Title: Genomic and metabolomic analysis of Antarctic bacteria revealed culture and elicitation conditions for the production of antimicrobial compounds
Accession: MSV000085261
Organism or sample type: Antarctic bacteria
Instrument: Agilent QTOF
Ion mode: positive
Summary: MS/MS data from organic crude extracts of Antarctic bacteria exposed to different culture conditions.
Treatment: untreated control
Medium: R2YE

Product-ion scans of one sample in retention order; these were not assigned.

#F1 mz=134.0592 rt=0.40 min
Top, > 60 %	119.034 / 80.049 / 134.062
High, 25–60 %	107.060 / 53.038 / 77.037 / 110.033 / 94.037 / 106.051 / 79.055
Mid, 5–25 %	78.043 / 92.024 / 65.037 / 96.069 / 67.043 / 66.043 / 106.068 / 53.001 / 82.042 / 93.044 / 67.027 / 108.059

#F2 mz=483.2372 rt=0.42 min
Top, > 60 %	335.202
High, 25–60 %	336.211
Mid, 5–25 %	405.210 / 417.209 / 250.147 / 363.202 / 483.237 / 251.153 / 292.160 / 303.177 / 276.131 / 345.190 / 274.146 / 418.209 / 347.190
Low, ≤ 5 %	364.196 / 318.177 / 319.185 / 302.104 / 406.211 / 337.220 / 348.736

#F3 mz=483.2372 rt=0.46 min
Top, > 60 %	335.203
High, 25–60 %	417.207 / 405.211 / 418.207 / 334.163
Mid, 5–25 %	265.164 / 406.208 / 292.150 / 140.063 / 336.207 / 334.190 / 240.171 / 465.280 / 345.184 / 419.243 / 337.209 / 363.193 / 279.001 / 181.970 / 413.216 / 402.951 / 412.206

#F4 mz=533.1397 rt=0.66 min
Top, > 60 %	533.143
Mid, 5–25 %	488.125 / 506.141
Low, ≤ 5 %	197.120 / 464.091 / 497.180 / 393.057 / 463.113 / 99.090 / 507.130 / 247.155 / 470.098 / 283.149 / 462.105 / 461.114 / 473.101 / 446.077 / 485.327 / 437.104 / 489.157 / 180.099 / 155.083

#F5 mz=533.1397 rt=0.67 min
Top, > 60 %	488.123 / 506.134
Mid, 5–25 %	461.110 / 507.141 / 67.052 / 473.078 / 129.100 / 197.124 / 283.167 / 489.120 / 281.151 / 155.084 / 519.060 / 462.113 / 247.153 / 153.061 / 224.116 / 241.112 / 464.084 / 427.178 / 225.118 / 132.100

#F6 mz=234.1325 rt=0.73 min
Top, > 60 %	150.078
Mid, 5–25 %	216.116 / 151.079 / 147.024 / 199.095 / 174.093 / 176.104 / 120.041 / 191.062 / 176.136
Low, ≤ 5 %	178.117 / 67.052 / 133.027 / 190.062 / 109.074 / 190.085 / 218.077 / 176.078 / 200.070 / 159.088 / 162.078 / 217.097

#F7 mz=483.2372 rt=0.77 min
Top, > 60 %	483.241
Mid, 5–25 %	335.205
Low, ≤ 5 %	345.183 / 292.166 / 363.198 / 405.220 / 140.066 / 116.047 / 417.211 / 69.031 / 410.161 / 406.202 / 381.163 / 434.172 / 323.211 / 338.222 / 224.133 / 288.157 / 318.171 / 260.030 / 410.345 / 417.237

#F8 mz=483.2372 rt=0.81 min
Top, > 60 %	483.241
Mid, 5–25 %	294.176 / 335.204
Low, ≤ 5 %	336.235 / 368.129 / 140.073 / 453.962 / 270.180 / 452.306 / 250.140 / 467.225 / 440.251

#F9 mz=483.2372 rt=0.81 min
Top, > 60 %	483.242
Mid, 5–25 %	140.066
Low, ≤ 5 %	335.206 / 191.071 / 242.112 / 370.158 / 196.122 / 332.137 / 421.208 / 418.156 / 275.137 / 391.816 / 286.190 / 405.201 / 435.221 / 296.190 / 406.196 / 363.187 / 465.222 / 400.140 / 409.176 / 440.122

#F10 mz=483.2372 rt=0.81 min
Top, > 60 %	335.207
High, 25–60 %	418.203 / 336.213 / 363.200 / 318.194 / 227.068 / 286.119 / 113.071 / 353.127 / 319.172
Mid, 5–25 %	468.241 / 171.954 / 132.102 / 96.078 / 128.962 / 136.083 / 221.139 / 376.209 / 418.234 / 139.864 / 246.060 / 158.109

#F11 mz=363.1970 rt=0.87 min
Top, > 60 %	185.071 / 156.886 / 70.062
High, 25–60 %	227.095 / 132.028 / 123.073 / 168.812 / 302.080

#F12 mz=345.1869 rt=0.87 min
Top, > 60 %	345.189
High, 25–60 %	274.152
Mid, 5–25 %	202.072 / 275.152 / 285.150
Low, ≤ 5 %	284.142 / 254.127 / 312.089 / 257.050 / 250.141 / 339.082 / 126.101 / 304.122 / 300.136 / 229.075 / 218.123 / 328.989 / 225.160 / 174.966 / 282.109 / 319.182 / 343.405

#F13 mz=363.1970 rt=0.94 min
Top, > 60 %	136.062 / 148.077
High, 25–60 %	208.104 / 147.058 / 292.151 / 215.077
Mid, 5–25 %	96.043
Low, ≤ 5 %	147.091

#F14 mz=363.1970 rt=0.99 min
Top, > 60 %	363.200 / 220.119
Mid, 5–25 %	136.062
Low, ≤ 5 %	221.121 / 250.149 / 147.065 / 332.166 / 321.159 / 318.181 / 86.094 / 216.084 / 177.102

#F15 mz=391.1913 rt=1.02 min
Top, > 60 %	391.193
Mid, 5–25 %	359.166
Low, ≤ 5 %	351.230 / 59.057 / 360.176 / 209.132 / 357.138 / 314.152 / 367.137 / 337.173 / 246.130 / 281.063 / 345.158

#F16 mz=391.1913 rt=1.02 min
Top, > 60 %	192.097 / 222.072 / 56.966
High, 25–60 %	236.080 / 123.980 / 280.117 / 334.163 / 299.171 / 136.074 / 201.070 / 189.086 / 213.058 / 207.072 / 191.977 / 177.059
Mid, 5–25 %	82.049 / 169.003 / 370.072 / 136.065 / 261.079 / 203.124 / 247.113

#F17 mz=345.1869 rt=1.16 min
Top, > 60 %	345.186
Mid, 5–25 %	314.074 / 339.142 / 258.015
Low, ≤ 5 %	303.079 / 220.014 / 273.116 / 252.186 / 138.051 / 300.074

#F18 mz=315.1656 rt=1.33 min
Top, > 60 %	315.166
Mid, 5–25 %	297.149 / 55.016 / 94.063 / 162.089 / 218.113 / 285.151 / 283.143 / 91.060 / 192.098 / 112.074 / 74.094 / 270.116
Low, ≤ 5 %	237.131 / 261.074 / 97.104 / 163.087 / 151.068 / 251.071 / 173.968 / 273.133 / 213.158

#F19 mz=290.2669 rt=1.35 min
Top, > 60 %	55.026 / 69.040
High, 25–60 %	57.042 / 70.036 / 88.044 / 166.016
Mid, 5–25 %	84.052 / 106.055 / 118.053 / 74.031 / 59.020 / 70.981 / 58.035 / 102.061 / 105.979 / 83.056 / 91.019 / 254.204 / 147.052 / 56.022 / 213.080 / 71.042

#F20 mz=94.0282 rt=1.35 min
Top, > 60 %	68.021
High, 25–60 %	66.005 / 67.025 / 55.029
Mid, 5–25 %	79.027 / 77.007 / 67.010 / 67.904

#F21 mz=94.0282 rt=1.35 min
Top, > 60 %	66.005
High, 25–60 %	50.995
Mid, 5–25 %	52.000 / 53.010 / 79.019 / 67.024 / 78.985 / 80.015 / 55.026 / 94.032
Low, ≤ 5 %	65.011 / 56.028

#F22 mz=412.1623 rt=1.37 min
Top, > 60 %	412.166 / 266.109
Mid, 5–25 %	267.111 / 182.049
Low, ≤ 5 %	92.022 / 268.096 / 268.122

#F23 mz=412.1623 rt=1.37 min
Top, > 60 %	266.108
Mid, 5–25 %	182.051 / 267.111 / 412.160 / 248.094 / 183.051
Low, ≤ 5 %	268.104 / 184.046 / 134.050

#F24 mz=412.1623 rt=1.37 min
Top, > 60 %	182.049
Mid, 5–25 %	183.050 / 248.094 / 266.105 / 184.044 / 97.026
Low, ≤ 5 %	134.050 / 205.052 / 233.078 / 267.108 / 231.068 / 221.081 / 232.081 / 219.063 / 268.103 / 165.023 / 251.099 / 204.053 / 222.078

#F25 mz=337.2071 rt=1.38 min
Top, > 60 %	337.208
Low, ≤ 5 %	321.177 / 79.113 / 319.166 / 266.110 / 104.106

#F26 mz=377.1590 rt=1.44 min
Top, > 60 %	318.124
Mid, 5–25 %	319.137 / 275.112 / 361.069 / 363.078 / 167.986 / 274.997 / 332.980 / 281.058 / 292.098 / 331.092 / 264.055 / 134.003
Low, ≤ 5 %	241.026 / 215.029 / 213.048 / 305.976 / 291.082 / 321.957 / 332.012 / 346.070 / 214.058

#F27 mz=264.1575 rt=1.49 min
Top, > 60 %	202.070 / 149.042 / 110.010
High, 25–60 %	95.997 / 228.086 / 150.044 / 229.083 / 246.098 / 204.082
Mid, 5–25 %	220.078 / 152.054 / 163.066 / 142.021 / 190.070 / 122.013 / 119.033 / 157.048 / 181.998 / 186.034 / 139.043 / 147.061 / 133.044

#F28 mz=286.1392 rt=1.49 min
Top, > 60 %	242.058
High, 25–60 %	270.127 / 271.011 / 270.059 / 117.961 / 69.026
Mid, 5–25 %	269.088 / 226.051

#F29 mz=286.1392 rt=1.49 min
Top, > 60 %	199.030 / 71.004 / 258.077 / 200.048 / 272.035 / 201.079
High, 25–60 %	226.077 / 277.038 / 93.018 / 115.023 / 252.054 / 118.982 / 213.032 / 128.064 / 172.049 / 86.049 / 71.043 / 164.984 / 174.076 / 106.034 / 177.052
Mid, 5–25 %	121.030

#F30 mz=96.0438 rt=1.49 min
Top, > 60 %	68.005
High, 25–60 %	55.014
Mid, 5–25 %	77.988 / 70.020 / 68.990 / 71.024 / 52.997 / 68.940 / 80.002 / 79.008 / 56.900
Low, ≤ 5 %	55.975 / 54.003

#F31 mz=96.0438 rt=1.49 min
Top, > 60 %	68.005 / 66.975
High, 25–60 %	77.990
Mid, 5–25 %	80.928 / 67.001 / 55.016 / 55.971 / 81.010 / 50.984 / 67.891 / 70.023 / 68.985 / 79.008
Low, ≤ 5 %	82.005 / 69.890

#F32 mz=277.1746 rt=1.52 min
Top, > 60 %	234.098 / 122.990 / 259.995 / 204.051
High, 25–60 %	167.070 / 210.029 / 130.081 / 138.985 / 204.024 / 69.025 / 262.066 / 262.084 / 230.059 / 214.003 / 132.029
Mid, 5–25 %	166.042 / 63.896 / 166.069 / 178.791 / 175.068 / 148.022 / 224.046

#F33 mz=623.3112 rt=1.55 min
Top, > 60 %	341.189 / 508.243 / 506.252 / 375.154
High, 25–60 %	396.256 / 423.218 / 550.481 / 572.463 / 613.770 / 444.299 / 172.201 / 485.242 / 359.205 / 361.186 / 260.086
Mid, 5–25 %	619.471 / 477.297 / 266.126 / 515.294

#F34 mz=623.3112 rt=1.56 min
Top, > 60 %	623.320
Mid, 5–25 %	620.882 / 208.177 / 199.125 / 361.177 / 419.897 / 274.105 / 164.925 / 244.052 / 544.275 / 404.184 / 349.177 / 414.141 / 377.159 / 605.292 / 545.251 / 117.069 / 211.077 / 346.102 / 338.158
Low, ≤ 5 %	361.206 / 283.132

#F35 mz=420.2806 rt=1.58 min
Top, > 60 %	420.283
Mid, 5–25 %	147.090 / 130.060
Low, ≤ 5 %	190.091 / 67.051 / 121.099 / 161.063 / 307.173 / 121.024 / 97.100 / 253.101 / 165.064 / 294.154 / 246.115 / 202.096 / 189.088 / 155.005 / 234.117 / 123.115 / 148.090 / 377.016 / 334.145

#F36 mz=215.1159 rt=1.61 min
Top, > 60 %	72.042 / 144.135 / 189.142 / 142.080 / 145.098 / 107.083 / 190.860 / 172.125 / 161.093 / 107.057 / 171.123 / 158.102
High, 25–60 %	111.985 / 199.144 / 130.056 / 198.183 / 148.124 / 200.102 / 173.023 / 134.133 / 146.094 / 98.095

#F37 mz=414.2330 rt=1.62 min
Top, > 60 %	134.058 / 69.068 / 350.218 / 242.096 / 344.225
High, 25–60 %	193.082 / 232.107 / 152.069 / 369.217 / 337.185 / 345.113 / 262.106 / 355.205 / 164.122 / 396.229 / 355.160 / 133.074 / 57.067 / 67.054 / 91.054 / 323.189 / 80.048

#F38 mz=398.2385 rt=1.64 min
Top, > 60 %	273.090 / 288.158 / 287.154
High, 25–60 %	287.167 / 366.166 / 280.091 / 367.167 / 114.003 / 381.162 / 111.989 / 349.137
Mid, 5–25 %	163.036 / 380.178 / 274.097 / 365.133 / 349.154 / 216.078 / 120.032 / 348.170 / 244.075 / 368.164 / 370.209

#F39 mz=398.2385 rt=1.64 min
Top, > 60 %	273.090 / 94.017 / 151.043 / 114.008
High, 25–60 %	107.994 / 122.008 / 287.153 / 135.013 / 111.992 / 177.046 / 83.996 / 204.083 / 108.034 / 123.013 / 118.018 / 274.095 / 88.026
Mid, 5–25 %	152.049 / 227.010 / 109.015 / 157.047 / 288.152

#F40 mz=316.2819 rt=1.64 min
Top, > 60 %	298.225 / 270.002
High, 25–60 %	91.005 / 286.130 / 95.000 / 190.083 / 56.992 / 181.004 / 62.019
Mid, 5–25 %	302.029 / 281.090 / 298.164 / 201.071 / 199.041

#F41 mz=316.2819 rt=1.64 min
Top, > 60 %	298.218
High, 25–60 %	133.054 / 106.036
Mid, 5–25 %	135.968 / 299.243 / 109.051 / 299.222 / 179.067 / 71.038 / 229.072 / 184.018 / 215.068 / 248.107 / 186.998 / 226.070 / 71.005 / 254.226 / 58.027 / 102.046 / 165.045 / 300.233 / 272.211

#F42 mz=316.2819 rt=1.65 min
Top, > 60 %	70.021 / 56.992
High, 25–60 %	88.032 / 69.025 / 278.080 / 55.016 / 57.031 / 106.035 / 102.040
Mid, 5–25 %	213.248 / 123.040 / 68.005 / 110.992 / 130.011 / 95.041 / 59.012 / 239.989 / 56.017 / 71.004 / 67.010 / 135.026 / 85.020

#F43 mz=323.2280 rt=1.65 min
Top, > 60 %	197.059 / 233.108 / 294.064 / 69.029
High, 25–60 %	86.050 / 182.127 / 289.956 / 264.092 / 213.113 / 195.099 / 252.114 / 242.123 / 256.121 / 278.144 / 129.037 / 195.200 / 223.125
Mid, 5–25 %	209.025 / 135.041 / 259.093 / 156.085 / 260.145

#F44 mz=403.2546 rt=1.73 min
Top, > 60 %	403.257
Mid, 5–25 %	367.201 / 235.044 / 385.206
Low, ≤ 5 %	84.042 / 373.212 / 371.202 / 385.235 / 386.249 / 387.145 / 270.136 / 287.179 / 87.047 / 359.242 / 354.202 / 229.174 / 275.143 / 337.056 / 386.121 / 358.186 / 192.248 / 386.808

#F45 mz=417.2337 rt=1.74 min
Top, > 60 %	417.239
Mid, 5–25 %	99.043 / 399.228
Low, ≤ 5 %	89.058 / 312.334 / 192.146 / 399.160 / 389.255 / 401.236 / 400.819 / 371.225 / 170.083 / 214.117 / 400.230 / 400.148 / 385.204 / 241.142 / 414.784 / 299.191 / 387.243 / 107.076 / 270.144

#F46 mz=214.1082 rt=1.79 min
Top, > 60 %	214.109
High, 25–60 %	57.035
Mid, 5–25 %	112.058 / 130.066 / 196.124 / 159.088 / 187.061 / 137.063 / 190.119 / 189.157 / 157.108 / 105.035 / 172.056 / 189.057 / 50.018 / 175.095 / 200.101 / 146.099
Low, ≤ 5 %	109.100 / 110.057 / 184.107 / 133.138

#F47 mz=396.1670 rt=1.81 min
Top, > 60 %	396.163
Mid, 5–25 %	250.109 / 251.107
Low, ≤ 5 %	131.094 / 226.067 / 182.049 / 292.144 / 329.093 / 57.029 / 117.082 / 367.185 / 366.211 / 394.008 / 200.099 / 231.121 / 250.220

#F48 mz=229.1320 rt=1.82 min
Top, > 60 %	81.038 / 96.039 / 110.052 / 107.076 / 204.056
High, 25–60 %	150.083 / 171.111 / 135.107 / 136.109 / 133.098 / 111.072 / 123.113 / 215.103
Mid, 5–25 %	213.097 / 54.026 / 174.941 / 95.044 / 137.046 / 105.060 / 119.076 / 132.069 / 175.140

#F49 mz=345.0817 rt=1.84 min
Top, > 60 %	345.080
High, 25–60 %	228.101
Mid, 5–25 %	316.147 / 328.321 / 315.176 / 221.099 / 178.081 / 285.189 / 190.118 / 80.047 / 297.049 / 275.146 / 302.079 / 225.023 / 135.111 / 184.073 / 117.050 / 175.113 / 329.327 / 155.067
Low, ≤ 5 %	327.328 / 274.293

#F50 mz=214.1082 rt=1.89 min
Top, > 60 %	137.020 / 130.012
High, 25–60 %	91.007 / 54.976 / 159.024 / 105.025 / 133.048 / 199.033 / 83.002 / 185.052 / 135.005 / 74.979 / 119.002 / 68.989 / 131.025 / 119.030 / 173.030 / 81.016 / 145.054 / 136.012 / 144.023 / 104.000

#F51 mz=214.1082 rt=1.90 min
Top, > 60 %	91.007 / 115.003
High, 25–60 %	82.017 / 95.037 / 130.012 / 76.993 / 161.041 / 117.006 / 103.008 / 52.998 / 145.048 / 105.019 / 53.994 / 157.027 / 107.009 / 143.031 / 79.010 / 123.005 / 117.019 / 54.975
Mid, 5–25 %	92.010 / 167.035

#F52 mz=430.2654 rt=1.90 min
Top, > 60 %	224.075 / 415.166 / 221.094 / 235.034
High, 25–60 %	158.911 / 169.109 / 95.034 / 160.911 / 97.051 / 423.722 / 280.113 / 400.127 / 401.191 / 402.184 / 380.259 / 380.950 / 401.164 / 278.125 / 284.995 / 411.678 / 414.181 / 151.092

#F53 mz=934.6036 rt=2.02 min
Top, > 60 %	934.615
Low, ≤ 5 %	680.448

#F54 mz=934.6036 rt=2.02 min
Top, > 60 %	934.616
Low, ≤ 5 %	907.596 / 654.176 / 181.015 / 722.470 / 851.772

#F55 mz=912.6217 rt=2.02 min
Top, > 60 %	912.630
Low, ≤ 5 %	261.159 / 394.977 / 652.483 / 374.369 / 559.373 / 511.400 / 784.550 / 783.554

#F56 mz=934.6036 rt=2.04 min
Top, > 60 %	934.613
Low, ≤ 5 %	930.318 / 930.255 / 777.427 / 931.405 / 864.766 / 174.993

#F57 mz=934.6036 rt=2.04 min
Top, > 60 %	934.610
Low, ≤ 5 %	600.242 / 736.007 / 592.407 / 401.076 / 177.009 / 416.805 / 932.006 / 734.376 / 903.921 / 919.885 / 129.955

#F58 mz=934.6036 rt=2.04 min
Top, > 60 %	934.605
Low, ≤ 5 %	448.292 / 504.324 / 863.719 / 906.615 / 890.559 / 637.405 / 245.027 / 820.536 / 559.155 / 450.298

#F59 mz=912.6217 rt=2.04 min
Top, > 60 %	912.629
Low, ≤ 5 %	199.175 / 683.465 / 871.450 / 893.792 / 569.331 / 261.259 / 894.599 / 445.279 / 185.189 / 909.939

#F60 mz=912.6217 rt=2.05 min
Top, > 60 %	912.628
Mid, 5–25 %	224.178 / 130.098 / 600.402
Low, ≤ 5 %	906.908 / 375.240 / 686.441 / 558.362 / 643.487 / 827.524 / 546.432 / 884.637 / 896.575 / 687.447 / 663.315 / 205.886 / 870.504 / 868.543 / 907.094 / 298.216 / 894.600 / 898.585

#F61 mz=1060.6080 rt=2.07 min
Top, > 60 %	1060.617
Mid, 5–25 %	1055.648
Low, ≤ 5 %	1053.940 / 1055.737 / 1056.985 / 440.175 / 495.838 / 532.201 / 1018.919

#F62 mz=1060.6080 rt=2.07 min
Top, > 60 %	1060.614
Mid, 5–25 %	329.084 / 944.434 / 1058.404
Low, ≤ 5 %	1032.644 / 244.746 / 462.304 / 375.194 / 1044.755 / 623.255 / 943.506 / 833.329 / 1032.602 / 1056.220

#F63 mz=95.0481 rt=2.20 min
Top, > 60 %	77.057
High, 25–60 %	51.041
Mid, 5–25 %	67.074 / 55.003 / 56.959
